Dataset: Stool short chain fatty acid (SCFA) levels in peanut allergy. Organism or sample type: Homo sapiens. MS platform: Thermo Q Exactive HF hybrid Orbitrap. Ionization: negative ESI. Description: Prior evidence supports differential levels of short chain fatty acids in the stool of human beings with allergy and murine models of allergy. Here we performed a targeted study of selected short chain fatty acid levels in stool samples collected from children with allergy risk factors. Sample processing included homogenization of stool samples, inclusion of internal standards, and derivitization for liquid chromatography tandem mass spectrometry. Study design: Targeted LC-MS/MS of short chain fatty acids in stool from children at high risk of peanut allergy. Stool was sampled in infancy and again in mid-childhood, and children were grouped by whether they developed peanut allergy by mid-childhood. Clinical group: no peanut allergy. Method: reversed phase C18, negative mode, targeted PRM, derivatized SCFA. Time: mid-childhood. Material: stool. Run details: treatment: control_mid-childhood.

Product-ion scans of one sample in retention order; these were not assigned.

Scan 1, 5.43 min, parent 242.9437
s [over 25%]: m/z 146.9603 174.9554
m [5 to 25%]: m/z 118.9653
w [up to 5%]: m/z 61.9871

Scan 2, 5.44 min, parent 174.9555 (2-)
s [over 25%]: m/z 146.9604
m [5 to 25%]: m/z 118.9653 174.9555

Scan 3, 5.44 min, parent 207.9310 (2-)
s [over 25%]: m/z 87.9242 103.9191 179.9353
m [5 to 25%]: m/z 88.9319 104.9266 105.9348 106.9425 123.9455
w [up to 5%]: m/z 89.9452 118.9425 124.3397 131.4707 160.3476

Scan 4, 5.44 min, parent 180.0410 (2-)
s [over 25%]: m/z 137.0347 180.0410
m [5 to 25%]: m/z 112.9849 122.0236 150.0187 178.0253
w [up to 5%]: m/z 57.0857 92.9923 107.0367 136.9826

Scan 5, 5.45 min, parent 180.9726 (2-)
s [over 25%]: m/z 92.9928 112.9846 136.9827
m [5 to 25%]: m/z 83.0239 138.0383 180.9730
w [up to 5%]: m/z 92.9188 137.0351 152.9166

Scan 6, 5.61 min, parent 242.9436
s [over 25%]: m/z 146.9602 174.9554
w [up to 5%]: m/z 61.9873 118.9654

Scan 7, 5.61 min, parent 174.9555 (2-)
s [over 25%]: m/z 146.9603
m [5 to 25%]: m/z 118.9652 174.9556

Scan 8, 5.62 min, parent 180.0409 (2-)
s [over 25%]: m/z 137.0347 180.0409
m [5 to 25%]: m/z 107.0367 112.9845 122.0237 136.9825 150.0189 178.0254
w [up to 5%]: m/z 92.9927

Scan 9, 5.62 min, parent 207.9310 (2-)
s [over 25%]: m/z 87.9242 103.9192
m [5 to 25%]: m/z 61.9872 88.9319 104.9269 105.9348 106.9425 118.9428 123.9457 179.9361
w [up to 5%]: m/z 66.1214 79.9366 81.3395 100.0339 123.4484 132.4812 142.4811 204.8261

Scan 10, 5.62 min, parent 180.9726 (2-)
s [over 25%]: m/z 92.9926 112.9845 136.9826
m [5 to 25%]: m/z 83.0238 138.0383 180.9730
w [up to 5%]: m/z 57.1013 65.3536 92.9186 137.0347 152.9169

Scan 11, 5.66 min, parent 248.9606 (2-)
s [over 25%]: m/z 112.9846
m [5 to 25%]: m/z 180.9121
w [up to 5%]: m/z 65.3544 99.9434

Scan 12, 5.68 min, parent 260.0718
s [over 25%]: m/z 61.9872
w [up to 5%]: m/z 51.4262 97.8460 98.6731 121.3903 165.6048 191.9450 196.0660 214.5461

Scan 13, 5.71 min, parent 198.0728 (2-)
s [over 25%]: m/z 123.0273 137.0346 138.0385 151.0225 153.0515 154.0554 154.0680 155.0733 179.0287
m [5 to 25%]: m/z 93.0291 122.0236 150.0188 151.0782 178.0258 179.0624 180.0683
w [up to 5%]: m/z 122.0437 139.0454

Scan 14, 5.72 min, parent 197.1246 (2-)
s [over 25%]: m/z 122.0237 137.0347 150.0191 153.0519 154.0694 178.0253
m [5 to 25%]: m/z 92.0255 150.0745 153.0636 178.0584 179.0647
w [up to 5%]: m/z 52.1773 76.0526 106.0288 107.0361 121.0394 123.0542 170.9136

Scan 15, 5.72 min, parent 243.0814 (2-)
s [over 25%]: m/z 197.0758
m [5 to 25%]: m/z 55.0943 61.2913 66.9346 100.1133 105.7032 115.7261 120.5369 131.8034 141.1674 146.5165 146.9606 174.9555 175.8889 194.7412 202.7990

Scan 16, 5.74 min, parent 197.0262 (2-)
s [over 25%]: m/z 122.0238 137.0347 150.0188 153.0520 154.0694 178.0254
m [5 to 25%]: m/z 92.0258 150.0741 153.0636 178.0587 179.0647
w [up to 5%]: m/z 106.0282 121.0403 138.0411 149.0683

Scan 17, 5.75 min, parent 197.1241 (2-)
s [over 25%]: m/z 122.0237 137.0347 150.0190 153.0520 153.0636 154.0694 178.0253
m [5 to 25%]: m/z 92.0256 107.0356 150.0741 178.0588 179.0650
w [up to 5%]: m/z 56.9588 71.5422 73.9120 121.0398 160.9115 219.0392

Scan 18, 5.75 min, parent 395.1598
s [over 25%]: m/z 197.0761
m [5 to 25%]: m/z 58.0045 100.0066 153.0510 225.0671 329.7011

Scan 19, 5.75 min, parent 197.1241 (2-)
s [over 25%]: m/z 122.0238 137.0347 150.0188 153.0520 154.0695 178.0255
m [5 to 25%]: m/z 92.0257 123.0539 138.0413 150.0746 153.0636 178.0585 179.0652
w [up to 5%]: m/z 80.3385 106.0286 129.6912 178.3927 208.3089

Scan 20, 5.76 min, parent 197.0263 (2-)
s [over 25%]: m/z 122.0237 137.0348 150.0188 153.0520 153.0636 154.0694 178.0253
m [5 to 25%]: m/z 92.0256 150.0740 178.0583 179.0653
w [up to 5%]: m/z 106.0285 107.0361 121.0398 123.0531 138.0410 138.0518 149.0673

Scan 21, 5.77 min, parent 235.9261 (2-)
s [over 25%]: m/z 87.9242 102.9478 103.9191 146.9377
m [5 to 25%]: m/z 88.9319 90.9472 101.9398 104.9270 106.9425 145.9297 164.9306 190.9274 198.0780
w [up to 5%]: m/z 50.3679 89.0137 105.9344 123.9455 250.1835

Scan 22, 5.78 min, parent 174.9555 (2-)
s [over 25%]: m/z 146.9603
m [5 to 25%]: m/z 118.9653 174.9556

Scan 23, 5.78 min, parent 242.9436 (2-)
s [over 25%]: m/z 146.9603 174.9554
m [5 to 25%]: m/z 118.9651 197.0760

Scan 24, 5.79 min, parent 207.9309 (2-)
s [over 25%]: m/z 87.9242 103.9192 179.9365
m [5 to 25%]: m/z 61.9873 88.9318 104.9269 105.9352 106.9427 118.9427 123.9458 145.9296
w [up to 5%]: m/z 77.1939 79.6415

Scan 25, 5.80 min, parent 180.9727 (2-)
s [over 25%]: m/z 92.9927 112.9846 136.9827 180.9732
w [up to 5%]: m/z 57.1000 83.0241 92.9188 152.9163

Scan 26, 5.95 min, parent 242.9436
s [over 25%]: m/z 146.9603 174.9554
w [up to 5%]: m/z 118.9655

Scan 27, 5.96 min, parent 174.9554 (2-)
s [over 25%]: m/z 146.9603
m [5 to 25%]: m/z 118.9652 174.9554

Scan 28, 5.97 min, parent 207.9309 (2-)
s [over 25%]: m/z 87.9242 103.9191 179.9356
m [5 to 25%]: m/z 88.9321 101.9402 104.9271 105.9349 106.9427 123.9455 127.2639 145.9298
w [up to 5%]: m/z 52.7012 56.4953 61.9875 110.0346 117.0252 118.9429 121.5302

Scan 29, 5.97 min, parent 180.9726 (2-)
s [over 25%]: m/z 92.9927 112.9846 136.9826 180.9731
m [5 to 25%]: m/z 83.0239
w [up to 5%]: m/z 57.0984 65.3502 92.9188 136.9096 152.9166

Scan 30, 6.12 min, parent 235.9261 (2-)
s [over 25%]: m/z 87.9241 102.9475 103.9191 146.9377
m [5 to 25%]: m/z 88.9322 90.9478 101.9400 104.9267 106.9426 145.9299 153.9961 164.9305 190.9287
w [up to 5%]: m/z 51.1964 79.4641 105.9350 112.4737 123.9456

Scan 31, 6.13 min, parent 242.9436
s [over 25%]: m/z 146.9603 174.9554
w [up to 5%]: m/z 118.9657

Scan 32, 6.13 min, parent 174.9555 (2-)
s [over 25%]: m/z 146.9603
m [5 to 25%]: m/z 118.9652 174.9554

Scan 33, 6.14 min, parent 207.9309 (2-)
s [over 25%]: m/z 87.9242 103.9193 179.9357
m [5 to 25%]: m/z 104.9268 105.9344 106.9427 123.9451
w [up to 5%]: m/z 60.1741 74.8120 75.0206 81.9114 88.9318 115.7780 116.1643 118.9431 150.1667 151.0712 197.6865

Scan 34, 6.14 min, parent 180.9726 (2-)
s [over 25%]: m/z 92.9928 112.9846 136.9827 180.9729
m [5 to 25%]: m/z 83.0239
w [up to 5%]: m/z 57.1022 92.9187

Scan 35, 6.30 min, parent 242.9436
s [over 25%]: m/z 146.9603 174.9554
w [up to 5%]: m/z 118.9655

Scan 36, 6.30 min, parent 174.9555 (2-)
s [over 25%]: m/z 146.9602
m [5 to 25%]: m/z 118.9652 174.9554

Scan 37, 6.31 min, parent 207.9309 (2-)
s [over 25%]: m/z 87.9242 103.9192
m [5 to 25%]: m/z 61.9871 88.9318 104.9267 105.9350 106.9425 118.9425 123.9454 137.0344 179.9348
w [up to 5%]: m/z 52.5147 82.2150 96.7590 114.1043 166.7406

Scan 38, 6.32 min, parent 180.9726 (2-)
s [over 25%]: m/z 92.9927 112.9846 136.9827
m [5 to 25%]: m/z 180.9730
w [up to 5%]: m/z 57.0987 83.0239 92.9190 152.9167

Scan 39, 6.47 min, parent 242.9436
s [over 25%]: m/z 146.9603 174.9554
w [up to 5%]: m/z 118.9653

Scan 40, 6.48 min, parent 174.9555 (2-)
s [over 25%]: m/z 146.9603
m [5 to 25%]: m/z 118.9652 174.9553

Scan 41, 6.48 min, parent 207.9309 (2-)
s [over 25%]: m/z 87.9242 103.9191
m [5 to 25%]: m/z 88.9322 104.9270 105.9345 106.9423 118.9427 123.9455 179.9357
w [up to 5%]: m/z 77.2565 78.4863 90.9477

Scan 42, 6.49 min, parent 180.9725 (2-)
s [over 25%]: m/z 92.9927 112.9845 136.9826
m [5 to 25%]: m/z 180.9726
w [up to 5%]: m/z 57.1002 83.0243 92.9190 152.9180

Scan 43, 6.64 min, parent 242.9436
s [over 25%]: m/z 146.9604 174.9555
m [5 to 25%]: m/z 118.9653

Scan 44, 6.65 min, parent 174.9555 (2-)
s [over 25%]: m/z 146.9603
m [5 to 25%]: m/z 118.9653 174.9553

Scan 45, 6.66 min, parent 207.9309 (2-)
s [over 25%]: m/z 87.9241 103.9191
m [5 to 25%]: m/z 80.9672 88.9315 104.9267 105.9345 106.9425 118.9425 123.9454 179.9350 184.6147
w [up to 5%]: m/z 56.7135 59.3479 75.4672 138.8498 197.2675

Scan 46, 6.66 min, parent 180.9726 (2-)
s [over 25%]: m/z 92.9927 112.9846 136.9827
m [5 to 25%]: m/z 180.9731
w [up to 5%]: m/z 83.0241 92.9188

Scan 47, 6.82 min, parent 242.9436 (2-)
s [over 25%]: m/z 146.9603 174.9554
m [5 to 25%]: m/z 118.9650

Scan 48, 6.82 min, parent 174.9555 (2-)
s [over 25%]: m/z 146.9603
m [5 to 25%]: m/z 118.9652 174.9554

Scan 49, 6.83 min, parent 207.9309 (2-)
s [over 25%]: m/z 87.9242 103.9192
m [5 to 25%]: m/z 61.9870 88.9321 104.9269 105.9345 106.9424 118.9426 123.9454 179.9351
w [up to 5%]: m/z 101.9399 110.1200 145.9304 179.9516 183.8126

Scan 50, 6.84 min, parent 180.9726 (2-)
s [over 25%]: m/z 92.9927 112.9846 136.9827 180.9730
w [up to 5%]: m/z 57.0986 83.0237 92.9192

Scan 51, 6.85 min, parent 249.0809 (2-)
s [over 25%]: m/z 112.9846 213.1039
m [5 to 25%]: m/z 137.0349 170.0976
w [up to 5%]: m/z 153.0516 169.0905 220.6898

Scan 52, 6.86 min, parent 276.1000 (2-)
s [over 25%]: m/z 61.9872
w [up to 5%]: m/z 56.3321 57.4118 58.5133 59.2623 71.1030 74.8267 75.7049 107.1545 114.1032 121.3843 125.1741 131.4059 166.7361 265.9986

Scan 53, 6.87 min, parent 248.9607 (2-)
s [over 25%]: m/z 112.9846 213.1039
m [5 to 25%]: m/z 137.0350 170.0981
w [up to 5%]: m/z 153.0522 169.0909

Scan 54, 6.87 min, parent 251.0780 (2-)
s [over 25%]: m/z 213.1039
m [5 to 25%]: m/z 137.0349 170.0974
w [up to 5%]: m/z 52.8602 54.1730 76.7710 89.4761 90.7529 135.8624 142.7829 153.0525 179.7225 204.9967 215.1090

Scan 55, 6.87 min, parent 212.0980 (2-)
s [over 25%]: m/z 137.0347 169.0914 212.0975
m [5 to 25%]: m/z 153.0519 168.0850
w [up to 5%]: m/z 107.0364 122.0239 138.0412 148.0601 150.0190 152.0455 165.0962 170.0974 178.0247 194.0876 196.9947

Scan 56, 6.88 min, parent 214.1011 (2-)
s [over 25%]: m/z 137.0348 138.0386 154.0557 170.0956 171.1012
m [5 to 25%]: m/z 108.0398 139.0448 153.0516 167.1066 169.0913 196.0965
w [up to 5%]: m/z 107.0369 122.0240 123.0273 153.5284 166.0994 179.0274 195.0897

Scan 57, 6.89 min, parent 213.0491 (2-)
s [over 25%]: m/z 137.0347 153.0520 170.0976
m [5 to 25%]: m/z 122.0240 138.0411 169.0914 195.0931
w [up to 5%]: m/z 107.0363 150.0186 166.1034 178.0257 194.0875

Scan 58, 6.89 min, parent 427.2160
s [over 25%]: m/z 213.1037
m [5 to 25%]: m/z 58.9007 106.1145 106.1226 110.8883 126.9296 137.0338 170.0965 199.9407 213.0671 329.0052

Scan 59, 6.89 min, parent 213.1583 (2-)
s [over 25%]: m/z 137.0348 153.0520 169.0913 170.0977
m [5 to 25%]: m/z 122.0235 138.0411 195.0926
w [up to 5%]: m/z 92.0254 107.0366 121.2329 150.0186 166.1031 232.7986

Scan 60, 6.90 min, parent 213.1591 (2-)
s [over 25%]: m/z 137.0347 153.0519 169.0913 170.0976
m [5 to 25%]: m/z 107.0367 122.0235 138.0410
w [up to 5%]: m/z 150.0193 166.1025 178.0253 194.0869 195.0933
